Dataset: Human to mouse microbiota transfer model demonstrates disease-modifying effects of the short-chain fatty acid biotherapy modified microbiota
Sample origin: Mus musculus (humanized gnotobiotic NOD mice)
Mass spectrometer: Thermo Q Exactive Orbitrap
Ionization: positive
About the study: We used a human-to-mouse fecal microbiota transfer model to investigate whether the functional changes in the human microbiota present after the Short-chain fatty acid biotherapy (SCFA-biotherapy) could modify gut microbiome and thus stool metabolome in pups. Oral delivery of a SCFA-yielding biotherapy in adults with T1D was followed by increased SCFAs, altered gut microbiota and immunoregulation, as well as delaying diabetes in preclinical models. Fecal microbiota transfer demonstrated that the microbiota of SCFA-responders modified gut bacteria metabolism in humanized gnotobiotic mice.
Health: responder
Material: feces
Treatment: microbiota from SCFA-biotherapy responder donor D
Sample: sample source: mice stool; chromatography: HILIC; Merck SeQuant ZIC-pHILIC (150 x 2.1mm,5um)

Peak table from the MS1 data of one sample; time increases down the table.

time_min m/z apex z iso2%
7.43 231.171 3.6e6 1 -
7.43 310.274 2.1e6 - -
7.45 274.108 2.8e6 - -
7.48 362.254 4.9e6 1 -
7.48 630.298 4.5e6 1 20
7.48 426.322 3.6e6 1 -
7.48 229.144 1.3e6 - -
7.48 448.172 1.2e6 - -
7.48 327.217 1.1e6 - -
7.49 298.148 1.9e6 - -
7.49 291.196 1.4e6 - -
7.51 217.155 2.5e6 - -
7.51 397.197 2.0e6 - -
7.51 245.186 1.9e6 - -
7.51 276.181 1.6e6 - -
7.51 568.341 1.1e6 - -
7.52 238.072 4.0e6 - -
7.52 611.266 3.2e6 1 -
7.52 522.356 3.1e6 - -
7.52 701.494 2.4e6 1 -
7.52 524.372 1.5e6 - -
7.52 480.309 1.4e6 - -
7.52 651.362 1.4e6 - -
7.52 273.087 1.1e6 - -
7.52 585.292 1.1e6 - -
7.54 400.139 5.1e6 1 -
7.54 355.186 4.2e6 1 -
7.54 520.340 4.1e6 1 -
7.54 281.092 2.6e6 - -
7.54 453.846 2.3e6 - -
7.54 478.294 2.0e6 - -
7.54 318.167 1.4e6 - -
7.55 306.149 4.8e6 - -
7.55 329.114 3.7e6 - -
7.55 556.299 3.2e6 - -
7.55 369.166 2.4e6 - -
7.55 190.051 2.4e6 - -
7.55 261.124 2.3e6 - -
7.55 482.362 1.7e6 - -
7.55 326.174 1.6e6 - -
